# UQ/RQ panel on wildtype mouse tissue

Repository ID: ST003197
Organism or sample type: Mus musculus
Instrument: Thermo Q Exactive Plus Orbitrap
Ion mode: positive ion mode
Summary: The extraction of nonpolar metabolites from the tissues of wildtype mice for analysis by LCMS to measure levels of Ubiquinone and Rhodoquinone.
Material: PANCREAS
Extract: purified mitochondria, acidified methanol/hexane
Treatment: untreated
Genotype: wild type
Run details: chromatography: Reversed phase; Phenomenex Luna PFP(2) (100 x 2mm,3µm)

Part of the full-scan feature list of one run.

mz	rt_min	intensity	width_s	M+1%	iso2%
979.430	9.72	5.5e4	1	-	-
705.557	9.72	4.6e4	2	-	-
972.944	9.72	4.0e4	2	-	-
914.765	9.72	4.0e4	2	-	-
948.971	9.72	3.9e4	1	-	-
874.721	9.73	1.1e5	3	-	-
973.433	9.73	8.1e4	2	-	-
849.997	9.73	8.0e4	3	-	-
832.476	9.73	7.0e4	2	-	-
957.457	9.73	6.3e4	2	-	-
991.417	9.73	5.9e4	2	-	-
836.984	9.73	5.9e4	3	-	-
983.430	9.73	5.6e4	2	-	-
836.007	9.73	4.7e4	1	-	-
958.959	9.73	4.5e4	1	-	-
775.041	9.73	4.4e4	3	-	-
953.778	9.73	3.6e4	3	-	-
806.420	9.73	7.7e4	2	-	-
929.942	9.73	7.6e4	1	160	-
879.007	9.73	7.5e4	2	-	-
996.419	9.73	7.3e4	2	-	-
955.955	9.73	6.1e4	2	-	-
997.410	9.73	6.1e4	3	-	-
990.429	9.73	5.9e4	1	-	-
935.952	9.73	5.1e4	2	-	-
947.952	9.73	5.0e4	1	-	-
824.991	9.73	4.6e4	1	-	-
782.043	9.73	4.5e4	3	-	-
884.745	9.73	3.7e4	7	-	-
719.181	9.73	3.5e4	1	-	-
974.936	9.73	3.5e4	1	-	-
922.409	9.73	9.8e4	1	-	-
884.999	9.73	9.5e4	3	73	-
938.453	9.73	9.4e4	1	64	-
805.034	9.73	9.4e4	3	54	-
840.002	9.73	7.8e4	1	-	-
874.990	9.73	7.6e4	3	-	-
890.013	9.73	7.5e4	3	-	-
888.002	9.73	7.2e4	1	-	-
982.411	9.73	6.7e4	2	-	-
939.942	9.73	6.3e4	1	-	-
943.946	9.73	6.3e4	1	-	-
805.552	9.73	6.2e4	2	-	-
779.563	9.73	6.2e4	5	-	-
931.961	9.73	5.9e4	2	-	-
952.961	9.73	5.7e4	2	74	-
941.956	9.73	5.5e4	2	-	-
940.958	9.73	5.3e4	1	-	-
909.977	9.73	5.1e4	1	-	-
821.018	9.73	4.9e4	1	-	-
762.708	9.73	3.3e4	1	-	-
877.005	9.73	1.1e5	1	-	-
852.010	9.73	1.1e5	2	-	-
949.554	9.73	1.0e5	1	-	-
873.002	9.73	1.0e5	2	135	-
935.468	9.73	1.0e5	2	-	-
772.529	9.73	9.8e4	2	-	-
872.003	9.73	9.3e4	3	-	-
744.589	9.73	8.9e4	4	-	-
927.489	9.73	8.5e4	1	-	-
788.735	9.73	8.4e4	1	-	-
837.978	9.73	7.8e4	1	-	-
816.657	9.73	7.7e4	2	-	-
963.546	9.73	7.4e4	1	-	-
978.429	9.73	7.3e4	1	-	-
926.951	9.73	7.3e4	1	65	-
917.945	9.73	7.2e4	1	-	-
995.397	9.73	6.5e4	2	-	-
942.943	9.73	5.9e4	1	-	-
930.965	9.73	5.9e4	1	-	-
964.425	9.73	5.7e4	2	-	-
819.019	9.73	5.6e4	1	-	-
990.410	9.73	5.4e4	2	-	-
908.957	9.73	4.8e4	1	-	-
900.970	9.73	4.8e4	1	-	-
945.956	9.73	4.7e4	2	-	-
729.566	9.73	4.0e4	3	-	-
691.154	9.73	3.5e4	2	-	-
779.419	9.73	3.2e4	1	-	-
704.556	9.74	1.0e5	3	-	-
832.989	9.74	8.8e4	2	-	-
922.927	9.74	8.7e4	1	-	-
833.460	9.74	8.5e4	1	-	-
887.555	9.74	8.2e4	1	-	-
809.597	9.74	8.0e4	2	-	-
926.469	9.74	7.4e4	2	-	-
891.006	9.74	7.2e4	1	-	-
829.996	9.74	7.0e4	2	-	-
733.590	9.74	6.9e4	2	-	-
718.567	9.74	6.8e4	2	-	-
965.420	9.74	6.8e4	1	97	-
969.424	9.74	6.7e4	1	-	-
830.999	9.74	6.7e4	1	-	-
925.950	9.74	6.6e4	1	-	-
960.438	9.74	6.2e4	1	69	-
958.455	9.74	6.2e4	2	-	-
936.957	9.74	5.3e4	2	-	-
875.727	9.74	5.1e4	4	-	-
950.944	9.74	4.7e4	1	84	-
967.941	9.74	4.7e4	2	94	-
989.434	9.74	4.7e4	1	-	-
817.053	9.74	4.6e4	1	-	-
807.440	9.74	4.3e4	1	-	-
962.941	9.74	4.3e4	1	-	-
941.455	9.74	1.1e5	2	-	-
918.463	9.74	1.1e5	2	88	-
939.432	9.74	9.1e4	1	-	-
923.469	9.74	8.8e4	1	-	-
993.378	9.74	8.2e4	2	-	-
911.964	9.74	7.6e4	3	-	-
844.994	9.74	7.4e4	3	-	-
904.469	9.74	7.4e4	1	-	-
873.999	9.74	7.1e4	3	-	-
972.440	9.74	7.0e4	2	-	-
916.964	9.74	6.3e4	1	-	-
928.971	9.74	6.0e4	2	-	-
823.432	9.74	5.8e4	1	-	-
940.426	9.74	1.0e5	2	-	-
883.986	9.74	1.0e5	1	89	69
618.291	9.74	6.3e4	1	83	-
887.988	9.74	6.0e4	1	-	-
734.298	9.74	5.6e4	4	-	-
619.306	9.74	5.5e4	4	-	-
617.792	9.74	4.8e4	1	-	-
606.249	9.74	4.7e4	2	-	-
800.619	9.74	4.7e4	1	-	-
908.967	9.74	3.8e4	1	-	-
646.757	9.74	3.4e4	1	-	-
767.052	9.74	3.1e4	4	-	-
832.607	9.74	9.1e4	1	-	-
802.530	9.74	7.2e4	2	-	-
938.442	9.74	6.3e4	1	-	-
925.487	9.75	4.5e4	1	-	-
891.983	9.75	4.0e4	2	-	-
905.456	9.75	6.0e4	2	-	-
818.550	9.75	5.7e4	1	-	-
638.365	9.75	3.9e4	3	-	-
929.413	9.76	6.7e4	1	-	-
641.362	9.76	3.8e4	2	-	-
780.055	9.76	3.5e4	3	-	-
930.463	9.76	8.2e4	2	-	-
636.344	9.76	7.9e4	3	-	-
816.680	9.76	6.6e4	5	-	-
841.999	9.76	6.5e4	1	-	-
833.477	9.76	3.7e4	1	-	-
928.765	9.76	3.4e4	4	-	-
734.780	9.76	7.1e4	8	36	-
706.396	9.76	6.2e4	3	-	-
825.516	9.76	5.1e4	2	-	-
831.531	9.76	4.0e4	2	-	-
993.396	9.76	3.7e4	1	-	-
878.502	9.76	8.4e4	1	-	-
886.537	9.76	8.0e4	1	-	-
841.018	9.76	6.7e4	1	-	-
819.513	9.76	4.3e4	1	-	-
844.003	9.76	3.2e4	1	-	-
815.669	9.77	1.0e5	1	-	-
804.541	9.77	7.1e4	1	-	-
927.488	9.77	5.2e4	2	-	-
857.002	9.77	5.1e4	2	78	-
791.025	9.77	3.4e4	1	-	-
666.360	9.77	9.0e4	7	-	-
817.540	9.77	7.3e4	4	-	-
611.338	9.77	6.8e4	6	-	-
794.560	9.77	5.9e4	2	-	-
797.571	9.77	5.0e4	3	-	-
844.472	9.77	5.7e4	1	-	-
949.529	9.77	3.5e4	1	-	-
664.348	9.77	3.5e4	7	-	-
910.536	9.78	6.6e4	2	-	-
923.489	9.78	5.0e4	4	-	-
832.040	9.78	3.3e4	3	-	-
893.970	9.78	3.7e4	1	-	-
891.659	9.78	7.2e4	1	-	-
877.531	9.78	7.1e4	1	-	-
947.546	9.78	7.0e4	2	-	-
868.468	9.78	6.2e4	2	-	-
735.846	9.78	3.8e4	2	-	-
667.362	9.78	3.5e4	3	-	-
649.521	9.78	7.0e4	15	-	-
656.564	9.78	4.6e4	2	-	-
789.026	9.78	4.0e4	2	-	-
619.306	9.78	3.6e4	2	-	-
861.525	9.79	9.3e4	1	-	-
842.004	9.79	4.5e4	1	82	-
934.520	9.79	3.6e4	4	-	-
777.562	9.79	4.7e4	4	-	-
891.002	9.79	3.5e4	1	-	-
928.452	9.79	3.4e4	1	-	-
932.480	9.79	1.0e5	6	-	-
886.536	9.79	7.5e4	1	-	-
826.457	9.79	6.1e4	1	-	-
809.588	9.79	5.4e4	1	-	-
889.593	9.79	8.6e4	2	-	-
912.566	9.79	4.9e4	1	-	-
804.552	9.79	4.6e4	2	-	-
805.545	9.79	3.3e4	1	-	-
884.549	9.80	8.1e4	1	-	-
776.565	9.80	7.0e4	1	-	-
829.459	9.80	4.8e4	1	-	-
861.540	9.80	7.0e4	3	-	-
873.518	9.80	3.7e4	7	-	-
841.015	9.80	3.3e4	3	-	-
897.489	9.80	7.5e4	5	-	-
930.435	9.80	6.3e4	4	-	-
829.477	9.80	4.7e4	2	-	-
964.513	9.80	4.3e4	2	-	-
982.479	9.80	3.6e4	2	-	-
827.479	9.80	8.4e4	1	-	-
828.462	9.80	7.4e4	1	-	-
972.440	9.80	5.2e4	1	-	-
798.546	9.80	3.6e4	6	-	-
800.635	9.80	3.4e4	1	-	-
947.567	9.81	3.1e4	1	-	-
817.553	9.81	4.4e4	2	-	-
997.499	9.81	3.8e4	1	-	-
718.571	9.81	5.3e4	5	-	-
856.023	9.81	4.2e4	1	-	-
995.498	9.81	3.4e4	1	-	-
929.425	9.81	9.1e4	5	-	-
937.470	9.81	6.8e4	9	-	-
935.475	9.81	6.1e4	5	-	-
919.397	9.81	6.0e4	1	-	-
874.726	9.81	5.6e4	1	-	-
990.443	9.81	3.0e4	1	-	-
624.507	9.82	8.8e4	15	-	-
776.555	9.82	6.9e4	3	-	-
636.353	9.82	5.8e4	1	-	-
921.407	9.82	4.5e4	2	-	-
804.558	9.82	4.0e4	1	-	-
826.450	9.82	9.4e4	1	72	-
744.596	9.82	6.2e4	12	-	-
792.665	9.82	5.0e4	1	-	-
948.418	9.82	4.8e4	2	-	-
837.215	9.82	3.7e4	2	-	-
977.448	9.82	3.3e4	2	-	-
917.383	9.82	8.3e4	8	-	-
750.526	9.82	5.4e4	5	-	-
911.444	9.82	4.4e4	3	-	-
788.916	9.82	3.6e4	1	-	-
616.188	9.82	3.4e4	3	-	-
972.455	9.82	7.7e4	3	-	-
997.525	9.82	4.4e4	2	-	-
856.456	9.83	4.5e4	2	-	-
946.418	9.83	6.6e4	2	-	-
826.474	9.83	8.6e4	1	-	-
887.426	9.83	8.0e4	3	69	-
903.553	9.83	5.7e4	2	-	-
974.435	9.83	5.3e4	2	-	-
865.481	9.83	4.1e4	1	-	-
842.452	9.83	4.1e4	2	-	-
954.473	9.83	3.6e4	3	-	-
865.009	9.83	3.5e4	2	-	-
800.643	9.83	3.4e4	9	-	-
630.548	9.83	3.3e4	1	-	-
761.359	9.83	4.9e4	13	-	-
868.478	9.83	3.9e4	4	-	-
996.519	9.84	9.7e4	10	-	-
848.485	9.84	6.8e4	7	-	-
889.446	9.84	6.8e4	3	-	-
861.423	9.84	5.6e4	4	-	-
995.523	9.84	5.5e4	2	-	-
898.499	9.84	5.2e4	2	-	-
772.623	9.84	3.9e4	10	-	-
793.682	9.84	3.2e4	12	-	-
906.611	9.84	9.1e4	3	-	-
846.479	9.84	3.3e4	1	-	-
903.563	9.84	5.8e4	3	-	-
607.558	9.84	3.4e4	12	-	-
982.483	9.84	3.4e4	2	-	-
934.535	9.84	3.3e4	1	-	-
794.566	9.84	4.6e4	3	-	-
706.393	9.84	3.9e4	13	-	-
804.562	9.84	3.3e4	7	-	-
923.444	9.84	3.1e4	1	-	-
973.437	9.84	1.0e5	9	51	55
886.448	9.84	9.4e4	4	-	-
994.522	9.84	9.2e4	8	-	-
877.564	9.84	9.1e4	2	-	-
836.214	9.84	8.8e4	6	-	-
826.450	9.84	8.7e4	1	-	-
892.643	9.84	6.8e4	12	-	-
734.353	9.84	5.4e4	14	-	-
854.473	9.85	9.1e4	4	-	-
846.460	9.85	5.8e4	1	64	-
624.204	9.85	5.3e4	9	39	-
965.489	9.85	4.6e4	11	-	-
819.587	9.85	3.9e4	3	-	-
933.520	9.85	3.7e4	1	-	-
818.035	9.85	3.2e4	9	-	-
947.389	9.85	9.6e4	7	-	-
889.574	9.85	9.5e4	3	-	-
656.565	9.85	4.5e4	13	-	-
733.582	9.85	3.2e4	2	-	-
946.389	9.85	8.5e4	2	-	-
826.475	9.85	8.5e4	1	-	-
825.458	9.85	8.3e4	8	-	-
900.520	9.85	8.2e4	14	-	-
936.476	9.85	6.3e4	9	-	-
865.502	9.85	4.1e4	2	-	-
919.370	9.85	9.6e4	6	-	-
844.460	9.85	8.6e4	9	-	-
949.411	9.85	6.3e4	4	-	-
636.347	9.85	4.7e4	7	-	-
856.487	9.85	4.1e4	1	-	-
828.474	9.86	5.8e4	1	-	-
934.526	9.86	3.1e4	2	-	-
928.453	9.86	5.6e4	1	-	-
866.474	9.86	5.3e4	11	55	-
998.501	9.86	4.0e4	8	-	-
837.291	9.86	4.2e4	2	-	-
924.464	9.86	3.1e4	1	-	-
884.529	9.86	8.3e4	3	-	-
898.493	9.86	4.7e4	5	-	-
908.475	9.86	3.2e4	1	-	-
772.520	9.86	3.3e4	2	-	-
809.585	9.87	4.5e4	3	-	-
650.524	9.87	3.2e4	16	-	-
928.420	9.87	7.7e4	2	-	-
946.421	9.87	6.4e4	6	-	-
845.466	9.87	5.0e4	10	-	-
819.608	9.87	4.8e4	1	-	-
718.568	9.87	4.5e4	5	-	-
912.591	9.87	3.4e4	6	-	-
950.446	9.87	3.0e4	3	-	-
803.422	9.87	5.3e4	6	-	-
949.418	9.87	4.4e4	2	-	-
864.614	9.87	3.3e4	2	-	-
948.427	9.88	4.9e4	2	-	-
977.468	9.88	4.3e4	3	-	-
842.455	9.88	3.5e4	2	64	-
933.511	9.88	4.1e4	1	-	-
866.619	9.88	3.3e4	2	-	-
797.594	9.88	3.1e4	2	-	-
776.550	9.88	6.0e4	3	-	-
932.481	9.89	5.8e4	3	-	-
930.465	9.89	3.8e4	2	-	-
972.452	9.89	6.1e4	2	-	-
809.576	9.89	5.2e4	2	-	-
792.662	9.89	4.3e4	3	-	-
928.451	9.89	6.1e4	5	-	-
948.400	9.89	5.3e4	1	-	-
788.052	9.89	3.2e4	12	-	-
828.485	9.89	3.9e4	1	-	-
903.562	9.90	6.3e4	1	-	-
817.556	9.90	4.9e4	11	-	-
794.573	9.90	3.2e4	1	-	-
884.533	9.90	4.8e4	1	-	-
929.424	9.90	4.8e4	1	-	-
815.543	9.90	4.5e4	14	-	-
997.528	9.90	3.2e4	2	-	-
903.593	9.90	5.9e4	1	-	-
933.537	9.90	3.8e4	1	-	-
856.449	9.90	3.1e4	2	-	-
834.486	9.91	6.9e4	8	-	-
935.489	9.91	3.2e4	1	-	-
760.875	9.91	7.5e4	2	-	-
934.532	9.91	4.0e4	2	-	-
948.427	9.91	3.9e4	5	79	-
848.492	9.91	4.7e4	1	-	-
803.418	9.91	4.5e4	1	-	-
903.565	9.92	6.6e4	1	-	-
760.810	9.92	5.7e4	1	-	-
630.538	9.92	5.7e4	21	-	-
995.500	9.92	4.0e4	2	-	-
797.587	9.92	3.1e4	3	-	-
931.472	9.92	6.5e4	5	-	-
776.562	9.92	6.4e4	1	-	-
932.489	9.92	5.2e4	4	-	-
828.484	9.92	3.8e4	2	-	-
977.459	9.92	3.7e4	6	-	-
897.483	9.92	5.7e4	9	-	-
794.556	9.92	4.2e4	2	-	-
827.473	9.93	3.8e4	4	-	-
935.496	9.93	3.1e4	1	-	-
884.534	9.93	5.5e4	1	-	-
912.445	9.93	8.9e4	9	-	-
937.467	9.94	3.5e4	4	-	-
777.553	9.94	3.2e4	2	-	-
934.546	9.94	4.3e4	2	-	-
794.560	9.94	4.1e4	4	49	-
816.544	9.94	7.4e4	1	-	-
945.421	9.95	8.9e4	2	-	-
884.551	9.95	5.5e4	1	-	-
760.809	9.95	6.5e4	2	-	-
903.563	9.95	6.4e4	1	-	-
864.605	9.95	4.0e4	4	53	-
835.489	9.95	3.8e4	2	-	-
803.437	9.95	3.2e4	4	-	-
929.588	9.95	3.2e4	2	-	-
995.517	9.95	3.8e4	2	-	-
898.499	9.96	4.3e4	2	-	-
804.552	9.96	3.4e4	2	-	-
844.482	9.96	6.3e4	3	-	-
816.546	9.96	7.2e4	4	-	-
901.526	9.96	5.6e4	3	-	-
830.558	9.96	3.7e4	1	-	-
930.488	9.96	3.1e4	2	-	-
928.594	9.96	4.2e4	9	-	-
907.613	9.96	3.7e4	1	-	-
